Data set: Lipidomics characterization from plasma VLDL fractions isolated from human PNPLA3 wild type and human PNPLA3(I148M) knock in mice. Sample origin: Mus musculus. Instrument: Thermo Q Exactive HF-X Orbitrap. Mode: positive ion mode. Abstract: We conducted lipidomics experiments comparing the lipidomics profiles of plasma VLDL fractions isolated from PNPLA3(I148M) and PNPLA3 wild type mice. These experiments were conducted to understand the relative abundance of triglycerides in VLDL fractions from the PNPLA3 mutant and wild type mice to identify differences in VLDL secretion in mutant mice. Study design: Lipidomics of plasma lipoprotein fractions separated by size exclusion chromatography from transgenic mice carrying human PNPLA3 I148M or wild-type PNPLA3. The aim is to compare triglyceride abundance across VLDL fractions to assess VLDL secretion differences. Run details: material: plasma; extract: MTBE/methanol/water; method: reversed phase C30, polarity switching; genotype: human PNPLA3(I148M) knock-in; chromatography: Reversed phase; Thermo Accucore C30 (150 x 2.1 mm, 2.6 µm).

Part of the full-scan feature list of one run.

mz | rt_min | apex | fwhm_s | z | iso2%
599.5035 | 20.85 | 8.9e5 | 7 | 1 | -
1029.8818 | 20.85 | 8.6e5 | 7 | 1 | -
227.1139 | 20.85 | 8.5e5 | 422 | - | -
747.5234 | 20.85 | 7.0e5 | 8 | 1 | -
885.7728 | 20.85 | 6.2e5 | 7 | - | -
774.6920 | 20.85 | 5.1e5 | 32 | - | -
877.7257 | 20.86 | 1.4e7 | 8 | 1 | 23
218.4384 | 20.86 | 1.3e6 | 5 | - | -
914.8180 | 20.86 | 8.9e5 | 5 | - | -
991.7689 | 20.86 | 5.1e5 | 6 | 1 | -
972.8006 | 20.91 | 2.2e6 | 5 | 1 | -
217.1047 | 20.91 | 1.4e6 | 479 | - | -
948.8021 | 20.92 | 1.6e7 | 6 | 1 | -
953.7577 | 20.92 | 1.4e6 | 5 | 1 | -
1019.8406 | 20.92 | 1.1e6 | 5 | 1 | -
700.6310 | 20.94 | 1.0e6 | 6 | - | -
922.7866 | 20.95 | 5.7e7 | 5 | 1 | -
927.7418 | 20.95 | 4.9e6 | 6 | 1 | -
993.8242 | 20.95 | 4.0e6 | 5 | 1 | 36
910.7868 | 20.95 | 9.5e5 | 11 | 1 | -
230.6913 | 20.95 | 5.3e5 | 5 | - | -
808.7394 | 20.97 | 6.5e5 | 7 | 1 | -
943.7180 | 20.97 | 6.3e5 | 5 | 1 | 38
815.7827 | 20.97 | 5.6e5 | 5 | 1 | -
896.7709 | 20.98 | 1.4e7 | 5 | 1 | -
974.8173 | 20.98 | 3.4e6 | 6 | 1 | 26
886.7866 | 21.00 | 3.9e6 | 6 | 1 | 23
901.7258 | 21.00 | 1.6e6 | 5 | 1 | -
967.8071 | 21.00 | 7.9e5 | 5 | 1 | -
891.7418 | 21.01 | 5.7e5 | 6 | 1 | -
860.7709 | 21.03 | 7.1e6 | 6 | 1 | 18
865.7261 | 21.03 | 1.1e6 | 5 | 1 | -
851.6773 | 21.03 | 8.2e5 | 6 | 1 | 21
931.8082 | 21.03 | 5.8e5 | 5 | 1 | -
285.1307 | 21.04 | 8.1e5 | 18 | - | -
271.1515 | 21.06 | 2.2e6 | 478 | - | -
929.7573 | 21.07 | 2.2e6 | 8 | 1 | 20
343.1725 | 21.07 | 1.7e6 | 21 | 1 | -
953.7575 | 21.07 | 1.1e6 | 5 | 1 | -
250.1776 | 21.07 | 8.5e5 | 18 | - | -
913.8052 | 21.07 | 5.6e5 | 7 | - | -
996.8435 | 21.10 | 9.4e5 | 8 | 1 | -
679.5753 | 21.10 | 5.2e5 | 20 | 1 | -
898.7866 | 21.11 | 3.5e7 | 6 | 1 | -
924.8020 | 21.11 | 1.8e7 | 16 | 1 | -
903.7416 | 21.11 | 3.6e6 | 5 | 1 | -
969.8237 | 21.11 | 2.4e6 | 6 | 1 | -
424.3632 | 21.13 | 9.1e5 | 836 | - | -
950.8158 | 21.14 | 4.8e6 | 13 | 1 | 26
877.7253 | 21.14 | 9.5e5 | 5 | - | -
872.7710 | 21.16 | 1.1e7 | 6 | 1 | -
943.8073 | 21.16 | 8.1e5 | 4 | 1 | -
900.8366 | 21.17 | 1.8e7 | 3 | 1 | 23
834.7537 | 21.17 | 1.6e7 | 6 | 1 | 16
882.8259 | 21.17 | 1.8e6 | 5 | 1 | -
885.8227 | 21.17 | 1.7e6 | 4 | 1 | -
850.7275 | 21.17 | 1.6e6 | 5 | 1 | 27
896.8416 | 21.17 | 1.1e6 | 6 | 1 | -
833.7461 | 21.17 | 1.0e6 | 5 | - | -
884.8368 | 21.17 | 1.0e6 | 4 | - | -
311.0451 | 21.17 | 9.9e5 | 384 | - | -
829.7990 | 21.19 | 3.0e8 | 5 | 1 | 17
828.7930 | 21.19 | 1.9e7 | 6 | - | -
570.5470 | 21.19 | 5.2e6 | 5 | 1 | 7
207.4448 | 21.19 | 2.9e6 | 5 | 2 | -
207.4512 | 21.19 | 2.4e6 | 5 | 2 | -
872.8412 | 21.19 | 1.8e6 | 6 | 1 | -
523.4717 | 21.19 | 1.7e6 | 5 | 1 | -
856.8085 | 21.19 | 1.7e6 | 6 | 1 | -
207.6957 | 21.19 | 1.6e6 | 6 | - | -
871.8442 | 21.19 | 1.4e6 | 5 | - | -
207.7019 | 21.19 | 1.4e6 | 5 | - | -
899.8311 | 21.19 | 1.2e6 | 4 | - | -
986.9079 | 21.19 | 1.1e6 | 5 | 1 | -
827.7865 | 21.19 | 6.6e5 | 7 | - | -
682.6543 | 21.20 | 2.3e6 | 315 | - | -
936.8018 | 21.20 | 8.3e5 | 5 | 1 | -
224.8395 | 21.20 | 6.0e5 | 7 | - | -
665.6556 | 21.22 | 1.6e6 | 17 | - | -
953.8283 | 21.22 | 1.3e6 | 7 | - | -
658.5965 | 21.22 | 7.0e5 | 12 | - | -
921.7313 | 21.22 | 6.2e5 | 8 | - | -
900.8011 | 21.23 | 1.4e8 | 6 | 1 | 22
822.7550 | 21.23 | 9.9e6 | 6 | 1 | 18
971.8390 | 21.23 | 9.0e6 | 6 | 1 | 24
905.7571 | 21.23 | 5.5e6 | 6 | 1 | 16
438.3790 | 21.23 | 2.0e6 | 724 | 1 | -
225.1952 | 21.23 | 1.5e6 | 6 | 2 | -
380.3371 | 21.23 | 1.1e6 | 264 | - | -
225.2023 | 21.23 | 1.0e6 | 6 | 2 | -
225.4460 | 21.23 | 8.7e5 | 7 | - | -
967.8435 | 21.23 | 8.2e5 | 6 | 1 | -
303.1796 | 21.23 | 6.8e5 | 12 | - | -
225.4527 | 21.23 | 6.7e5 | 7 | - | -
408.3684 | 21.23 | 6.3e5 | 451 | - | -
681.6510 | 21.24 | 4.3e6 | 394 | - | -
323.2981 | 21.24 | 8.2e5 | 15 | - | -
218.6983 | 21.26 | 3.4e6 | 6 | 2 | -
601.5181 | 21.26 | 2.3e6 | 6 | 1 | -
942.8307 | 21.26 | 2.2e6 | 7 | - | -
930.8127 | 21.26 | 2.2e6 | 7 | 1 | -
218.9489 | 21.26 | 2.0e6 | 6 | - | -
350.3263 | 21.26 | 1.3e6 | 67 | 1 | 53
916.8344 | 21.26 | 1.3e6 | 6 | - | -
796.7413 | 21.26 | 1.3e6 | 7 | - | -
699.6040 | 21.26 | 1.3e6 | 11 | - | -
875.8695 | 21.26 | 1.0e6 | 5 | - | -
893.7918 | 21.26 | 7.2e5 | 5 | - | -
745.6563 | 21.26 | 6.6e5 | 143 | - | -
684.6120 | 21.26 | 6.3e5 | 8 | - | -
874.7867 | 21.27 | 4.4e8 | 7 | 1 | 20
945.8235 | 21.27 | 2.9e7 | 7 | 1 | 22
879.7415 | 21.27 | 1.6e7 | 8 | 1 | 19
218.6914 | 21.27 | 4.1e6 | 7 | 2 | -
917.8296 | 21.27 | 2.5e6 | 7 | 1 | -
218.9422 | 21.27 | 2.5e6 | 7 | - | -
941.8301 | 21.27 | 2.2e6 | 7 | - | -
895.7158 | 21.27 | 2.2e6 | 6 | 1 | 18
575.5034 | 21.27 | 2.0e6 | 7 | 1 | -
984.8786 | 21.27 | 1.7e6 | 18 | - | -
875.6888 | 21.27 | 1.6e6 | 5 | - | -
1031.8990 | 21.27 | 1.6e6 | 6 | 1 | -
577.5179 | 21.27 | 1.2e6 | 7 | 1 | -
789.6832 | 21.27 | 1.2e6 | 307 | - | -
910.7867 | 21.27 | 6.4e5 | 5 | - | -
683.6570 | 21.27 | 5.7e5 | 27 | - | -
224.8353 | 21.29 | 6.2e5 | 9 | - | -
915.8163 | 21.30 | 7.7e5 | 8 | - | -
797.7409 | 21.30 | 6.9e5 | 6 | - | -
212.1942 | 21.30 | 6.8e5 | 7 | - | -
336.3105 | 21.30 | 6.0e5 | 17 | - | -
395.3516 | 21.30 | 5.6e5 | 83 | - | -
848.7710 | 21.32 | 8.1e7 | 6 | 1 | 19
926.8171 | 21.32 | 1.8e7 | 6 | 1 | 27
919.8067 | 21.32 | 5.2e6 | 6 | 1 | 19
231.1088 | 21.32 | 3.8e6 | 497 | - | -
997.8550 | 21.32 | 1.2e6 | 7 | 1 | -
773.6885 | 21.32 | 9.9e5 | 306 | - | -
212.1879 | 21.32 | 6.8e5 | 11 | - | -
891.8138 | 21.32 | 5.4e5 | 4 | - | -
853.7262 | 21.33 | 5.0e6 | 6 | 1 | 20
932.7771 | 21.33 | 7.3e5 | 5 | - | -
869.6994 | 21.33 | 6.4e5 | 4 | - | -
786.6803 | 21.33 | 5.8e5 | 13 | - | -
785.6727 | 21.33 | 5.5e5 | 6 | - | -
912.8010 | 21.35 | 7.0e5 | 7 | 1 | -
976.8335 | 21.39 | 1.6e6 | 6 | 1 | -
723.6602 | 21.40 | 1.1e6 | 6 | 1 | -
862.7868 | 21.42 | 5.7e6 | 6 | 1 | 19
886.7868 | 21.42 | 7.6e5 | 6 | - | -
867.7420 | 21.42 | 6.1e5 | 6 | 1 | -
950.8181 | 21.44 | 5.5e6 | 6 | 1 | -
955.7735 | 21.44 | 5.9e5 | 7 | 1 | -
836.7711 | 21.45 | 3.2e6 | 5 | 1 | 20
914.8180 | 21.46 | 1.4e6 | 6 | 1 | -
924.8024 | 21.49 | 4.3e6 | 6 | 1 | -
929.7582 | 21.49 | 6.3e5 | 4 | 1 | -
688.6395 | 21.49 | 5.3e5 | 22 | 1 | -
888.8025 | 21.51 | 6.2e6 | 6 | 1 | 23
810.7554 | 21.51 | 1.5e6 | 6 | 1 | 16
893.7577 | 21.51 | 8.8e5 | 6 | 1 | -
327.2504 | 21.57 | 2.4e6 | 87 | - | -
1006.8610 | 21.57 | 8.7e5 | 87 | - | -
355.2817 | 21.57 | 8.0e5 | 19 | - | -
234.0973 | 21.58 | 7.9e5 | 100 | - | -
931.7746 | 21.60 | 1.0e6 | 5 | 1 | -
909.7786 | 21.60 | 7.8e5 | 5 | - | -
942.8485 | 21.60 | 6.6e5 | 9 | - | -
902.8178 | 21.61 | 7.6e7 | 12 | 1 | 21
926.8179 | 21.61 | 1.5e7 | 5 | 1 | -
907.7725 | 21.61 | 4.4e6 | 6 | - | -
973.8548 | 21.61 | 4.2e6 | 13 | 1 | 24
914.8185 | 21.61 | 1.3e6 | 5 | - | -
723.6607 | 21.61 | 1.3e6 | 5 | 1 | -
225.6992 | 21.61 | 7.0e5 | 6 | - | -
998.8594 | 21.61 | 7.0e5 | 4 | - | -
897.7316 | 21.64 | 1.2e6 | 6 | 1 | 29
943.8454 | 21.64 | 1.2e6 | 8 | 1 | 55
932.8288 | 21.64 | 1.0e6 | 7 | 1 | -
790.6865 | 21.64 | 6.5e5 | 210 | - | -
997.8137 | 21.64 | 6.5e5 | 7 | - | -
876.8024 | 21.65 | 2.4e8 | 6 | 1 | 19
947.8393 | 21.65 | 1.5e7 | 6 | 1 | 22
881.7572 | 21.65 | 1.2e7 | 7 | 1 | 18
900.8023 | 21.65 | 8.8e6 | 5 | 1 | -
219.2022 | 21.65 | 2.0e6 | 6 | 2 | -
219.1954 | 21.65 | 1.9e6 | 7 | 2 | -
603.5345 | 21.65 | 1.6e6 | 7 | 1 | -
919.8456 | 21.65 | 1.6e6 | 5 | 1 | -
219.4530 | 21.65 | 1.2e6 | 6 | - | -
219.4461 | 21.65 | 1.2e6 | 6 | - | -
1033.9136 | 21.65 | 8.5e5 | 6 | 1 | -
268.0143 | 21.65 | 7.4e5 | 480 | - | -
918.8462 | 21.65 | 7.1e5 | 6 | - | -
367.3247 | 21.65 | 6.9e5 | 460 | - | -
751.5180 | 21.65 | 6.6e5 | 87 | - | -
257.1244 | 21.65 | 5.1e5 | 130 | - | -
224.8384 | 21.65 | 5.1e5 | 8 | - | -
928.8328 | 21.67 | 1.9e7 | 6 | 1 | 28
577.5187 | 21.67 | 2.5e6 | 6 | 1 | -
999.8697 | 21.67 | 1.2e6 | 6 | 1 | -
850.7866 | 21.68 | 6.4e7 | 6 | 1 | 18
921.8226 | 21.68 | 3.9e6 | 6 | 1 | 22
933.7879 | 21.68 | 1.0e6 | 6 | 1 | -
212.6917 | 21.68 | 6.4e5 | 5 | - | -
855.7422 | 21.70 | 4.0e6 | 6 | 1 | 25
906.8290 | 21.70 | 7.5e5 | 13 | - | -
377.3260 | 21.71 | 7.2e5 | 366 | - | -
245.1244 | 21.73 | 4.6e6 | 688 | - | -
908.7748 | 21.73 | 2.6e6 | 7 | 1 | -
369.3514 | 21.73 | 1.1e6 | 6 | 1 | -
551.5032 | 21.73 | 7.1e5 | 7 | 1 | -
824.7708 | 21.74 | 1.5e7 | 6 | 1 | 18
954.8483 | 21.74 | 1.7e6 | 7 | 1 | 30
714.6193 | 21.74 | 1.4e6 | 6 | 1 | 24
895.8088 | 21.74 | 9.7e5 | 6 | 1 | -
829.7260 | 21.76 | 1.3e6 | 6 | 1 | 21
890.8181 | 21.87 | 4.1e6 | 7 | 1 | 21
721.5859 | 21.87 | 8.9e5 | 87 | - | -
355.2817 | 21.89 | 7.9e5 | 65 | - | -
978.8495 | 21.89 | 7.8e5 | 7 | 1 | -
707.6067 | 21.90 | 3.2e6 | 63 | 1 | 13
864.8023 | 21.92 | 3.0e6 | 7 | 1 | 18
944.8645 | 21.92 | 1.3e6 | 8 | 1 | 21
679.5755 | 21.93 | 6.7e5 | 65 | - | -
916.8336 | 21.95 | 1.9e6 | 13 | 1 | 25
860.8073 | 21.95 | 1.2e6 | 5 | 1 | 18
952.8342 | 21.96 | 1.0e6 | 6 | 1 | -
369.3516 | 21.97 | 3.0e6 | 6 | 1 | -
690.6190 | 21.97 | 2.0e6 | 6 | 1 | 14
838.7867 | 21.97 | 1.6e6 | 6 | 1 | 23
834.7921 | 22.00 | 1.3e6 | 6 | 1 | 19
954.8489 | 22.02 | 1.6e6 | 6 | 1 | -
904.8339 | 22.06 | 2.3e7 | 6 | 1 | 22
909.7891 | 22.06 | 1.9e6 | 6 | 1 | 20
975.8709 | 22.06 | 1.4e6 | 6 | 1 | 19
722.5894 | 22.06 | 5.1e5 | 84 | - | -
886.8230 | 22.06 | 5.1e5 | 7 | 1 | -
956.8648 | 22.08 | 4.9e6 | 6 | 1 | 25
928.8338 | 22.09 | 1.8e6 | 6 | 1 | -
936.8460 | 22.11 | 7.8e5 | 5 | 1 | 34
878.8182 | 22.12 | 2.2e7 | 6 | 1 | 20
883.7733 | 22.12 | 1.9e6 | 6 | 1 | 23
949.8553 | 22.12 | 1.5e6 | 6 | 1 | 19
930.8492 | 22.15 | 7.4e6 | 14 | 1 | 25
935.8041 | 22.15 | 6.8e5 | 6 | - | -
910.8268 | 22.17 | 1.6e6 | 5 | 1 | 24
852.8025 | 22.20 | 8.5e6 | 5 | 1 | 20
857.7579 | 22.20 | 8.7e5 | 5 | 1 | 34
923.8406 | 22.21 | 5.1e5 | 6 | 1 | -
760.6664 | 22.24 | 5.2e5 | 86 | - | -
704.6355 | 22.26 | 2.3e6 | 87 | - | -
250.1777 | 22.26 | 8.8e5 | 65 | - | -
376.3186 | 22.27 | 5.2e5 | 65 | - | -
271.1515 | 22.29 | 2.2e6 | 88 | - | -
918.8493 | 22.29 | 1.1e6 | 9 | 1 | 23
944.8648 | 22.32 | 7.0e5 | 11 | 1 | -
892.8335 | 22.33 | 1.8e6 | 7 | 1 | 21
369.3516 | 22.35 | 4.5e6 | 6 | 1 | 5
666.6190 | 22.35 | 2.3e6 | 5 | 1 | 14
836.8075 | 22.35 | 1.2e6 | 7 | 1 | 19
888.8388 | 22.38 | 2.0e6 | 6 | 1 | 20
958.8805 | 22.39 | 1.9e6 | 7 | 1 | -
408.3085 | 22.41 | 1.3e6 | 64 | 1 | -
866.8179 | 22.41 | 1.1e6 | 6 | 1 | 16
810.7914 | 22.42 | 6.6e5 | 6 | 1 | -
932.8651 | 22.44 | 6.2e6 | 7 | 1 | 25
862.8233 | 22.44 | 2.9e6 | 6 | 1 | 20
985.8902 | 22.45 | 1.1e6 | 13 | 1 | 15
937.8191 | 22.45 | 5.0e5 | 7 | 1 | -
255.1062 | 22.47 | 1.0e6 | 65 | - | -
253.0907 | 22.50 | 5.5e6 | 401 | - | -
964.8692 | 22.50 | 7.7e5 | 7 | 1 | 31
906.8494 | 22.52 | 5.9e6 | 7 | 1 | 22
911.8061 | 22.54 | 5.3e5 | 6 | 1 | -
723.6018 | 22.55 | 9.7e6 | 87 | - | -
343.1727 | 22.55 | 1.9e6 | 65 | - | -
938.8557 | 22.60 | 1.1e6 | 6 | 1 | 44
285.1308 | 22.60 | 8.8e5 | 66 | 1 | -
880.8336 | 22.63 | 2.6e6 | 7 | 1 | 22
724.6051 | 22.64 | 4.8e6 | 87 | 1 | -
310.2351 | 22.64 | 6.2e5 | 66 | - | -
705.6389 | 22.69 | 6.5e5 | 62 | - | -
890.8545 | 22.70 | 1.1e6 | 8 | 1 | 21
942.8859 | 22.70 | 5.0e5 | 5 | 1 | -
920.8641 | 22.73 | 7.3e5 | 8 | 1 | 26
267.1063 | 22.75 | 5.7e6 | 361 | - | -
349.2947 | 22.75 | 1.9e6 | 407 | - | -
261.2424 | 22.75 | 5.1e5 | 10 | - | -
864.8387 | 22.76 | 2.8e6 | 7 | 1 | 20
305.2685 | 22.76 | 2.5e6 | 212 | 1 | -
916.8695 | 22.76 | 1.9e6 | 8 | 1 | 27
250.9878 | 22.76 | 1.2e6 | 543 | - | -
680.6340 | 22.76 | 9.3e5 | 7 | - | -
282.2790 | 22.76 | 7.6e5 | 14 | - | -
657.5933 | 22.77 | 1.3e6 | 26 | - | -
369.3515 | 22.79 | 1.8e8 | 5 | 1 | 4
675.6783 | 22.79 | 3.7e7 | 5 | 1 | 11
701.6196 | 22.79 | 1.4e7 | 306 | 1 | -
685.6247 | 22.79 | 7.9e6 | 156 | 1 | -
422.3415 | 22.79 | 4.3e6 | 8 | 1 | 6
1026.9962 | 22.79 | 3.4e6 | 5 | 1 | 25
228.1959 | 22.79 | 3.1e6 | 295 | - | -
674.6720 | 22.79 | 2.2e6 | 5 | - | -
663.4541 | 22.79 | 2.1e6 | 8 | 1 | 12
394.3496 | 22.79 | 2.0e6 | 317 | 1 | -
391.2839 | 22.79 | 2.0e6 | 8 | 1 | -
410.3477 | 22.79 | 1.9e6 | 543 | - | -
243.2109 | 22.79 | 1.9e6 | 5 | 1 | -
257.2263 | 22.79 | 1.8e6 | 5 | 1 | -
436.3573 | 22.79 | 1.4e6 | 11 | 1 | -
680.4807 | 22.79 | 1.2e6 | 8 | 1 | -
454.3740 | 22.79 | 1.1e6 | 414 | - | -
259.2420 | 22.79 | 1.0e6 | 5 | 1 | -
702.6518 | 22.79 | 9.6e5 | 13 | - | -
303.1800 | 22.79 | 8.9e5 | 10 | - | -
666.6592 | 22.79 | 8.4e5 | 88 | 1 | -
287.2732 | 22.79 | 8.2e5 | 6 | - | -
746.7152 | 22.79 | 8.1e5 | 7 | 1 | -
683.6090 | 22.79 | 7.8e5 | 34 | - | -
215.1798 | 22.79 | 7.8e5 | 6 | - | -
203.1795 | 22.79 | 7.5e5 | 5 | - | -
219.2107 | 22.79 | 7.4e5 | 5 | - | -
247.2418 | 22.79 | 7.2e5 | 6 | - | -
718.6468 | 22.79 | 7.2e5 | 26 | 1 | -
386.3776 | 22.79 | 7.0e5 | 7 | - | -
229.1947 | 22.79 | 7.0e5 | 4 | - | -
233.2263 | 22.79 | 6.9e5 | 6 | - | -
333.2996 | 22.79 | 6.5e5 | 14 | - | -
273.2574 | 22.79 | 6.3e5 | 5 | - | -
213.1961 | 22.79 | 6.0e5 | 417 | - | -
270.2426 | 22.79 | 5.7e5 | 19 | - | -
700.6064 | 22.79 | 5.6e5 | 13 | - | -
229.1547 | 22.79 | 5.4e5 | 311 | - | -
304.2493 | 22.79 | 5.4e5 | 310 | - | -
658.6511 | 22.79 | 5.3e5 | 6 | - | -
201.1640 | 22.79 | 5.1e5 | 5 | - | -
338.3415 | 22.80 | 3.9e6 | 15 | 1 | -
322.2950 | 22.80 | 3.5e6 | 270 | - | -
366.3214 | 22.80 | 2.8e6 | 521 | - | -
668.6360 | 22.80 | 1.5e6 | 6 | 1 | 24
226.1802 | 22.80 | 8.4e5 | 66 | - | -
236.1869 | 22.80 | 7.9e5 | 10 | - | -
244.1908 | 22.80 | 7.0e5 | 220 | - | -
277.1282 | 22.82 | 5.1e5 | 10 | - | -
960.8963 | 22.83 | 1.2e6 | 8 | 1 | 33
474.3904 | 22.83 | 5.7e5 | 241 | 1 | -
231.1591 | 22.83 | 5.4e5 | 11 | - | -
838.8229 | 22.86 | 1.3e6 | 5 | 1 | 20
890.8544 | 22.88 | 2.6e6 | 6 | 1 | 22
934.8805 | 22.94 | 1.5e6 | 9 | 1 | 21
967.8815 | 23.06 | 5.2e5 | 58 | - | -
254.0941 | 23.08 | 5.4e5 | 241 | - | -
908.8649 | 23.10 | 8.1e5 | 7 | 1 | 29
918.8861 | 23.12 | 1.4e6 | 7 | 1 | 22
944.9009 | 23.20 | 5.6e5 | 8 | 1 | -
376.3186 | 23.22 | 5.3e5 | 145 | - | -
892.8700 | 23.23 | 2.0e6 | 9 | 1 | 23
310.2351 | 23.29 | 6.3e5 | 146 | - | -
866.8543 | 23.37 | 1.1e6 | 6 | 1 | 20
918.8860 | 23.37 | 5.2e5 | 7 | - | -
946.9172 | 23.57 | 6.9e5 | 8 | 1 | 32
703.6314 | 23.71 | 6.1e6 | 146 | - | -
1005.8577 | 23.71 | 1.5e6 | 146 | - | -
721.5858 | 23.71 | 1.1e6 | 145 | - | -
341.2661 | 23.71 | 5.4e5 | 149 | - | -
328.2539 | 23.73 | 7.2e5 | 151 | - | -
920.9014 | 23.75 | 8.7e5 | 10 | 1 | 21
271.1515 | 24.00 | 2.4e6 | 153 | - | -
285.1308 | 24.00 | 1.0e6 | 152 | - | -
408.3085 | 24.02 | 1.4e6 | 146 | - | -
739.5723 | 24.02 | 5.1e5 | 141 | - | -
723.6017 | 24.16 | 1.2e7 | 146 | 1 | -
679.5754 | 24.16 | 8.2e5 | 144 | - | -
707.6066 | 24.18 | 4.2e6 | 146 | 1 | 16
705.6389 | 24.18 | 6.9e5 | 145 | - | -
722.5895 | 24.23 | 5.9e5 | 145 | - | -
255.1062 | 24.31 | 1.1e6 | 150 | - | -
725.6083 | 24.44 | 1.5e6 | 144 | - | -
343.1726 | 24.50 | 2.2e6 | 149 | - | -
688.6399 | 24.61 | 5.7e5 | 146 | - | -
250.1777 | 24.64 | 9.9e5 | 147 | - | -
760.6659 | 24.85 | 6.1e5 | 145 | - | -
1006.8611 | 24.93 | 1.1e6 | 145 | - | -
704.6356 | 24.98 | 2.6e6 | 146 | - | -
517.2565 | 24.99 | 5.0e5 | 146 | - | -
268.1098 | 25.14 | 6.2e5 | 245 | - | -
205.1296 | 25.28 | 1.5e6 | 222 | - | -
202.1299 | 25.28 | 1.4e6 | 225 | - | -
275.1232 | 25.28 | 7.6e5 | 149 | - | -
225.0958 | 25.30 | 5.3e6 | 151 | 1 | -
327.2504 | 25.30 | 3.5e6 | 150 | - | -
303.1175 | 25.30 | 1.7e6 | 153 | - | -
355.2816 | 25.30 | 1.2e6 | 149 | - | -
253.1271 | 25.30 | 9.4e5 | 8 | - | -
281.1355 | 25.30 | 5.0e5 | 363 | - | -
203.1139 | 25.31 | 6.7e6 | 10 | 1 | -
209.1016 | 25.31 | 5.3e6 | 8 | 1 | -
217.1047 | 25.31 | 1.8e6 | 154 | 1 | -
371.2768 | 25.31 | 1.6e6 | 33 | 1 | -
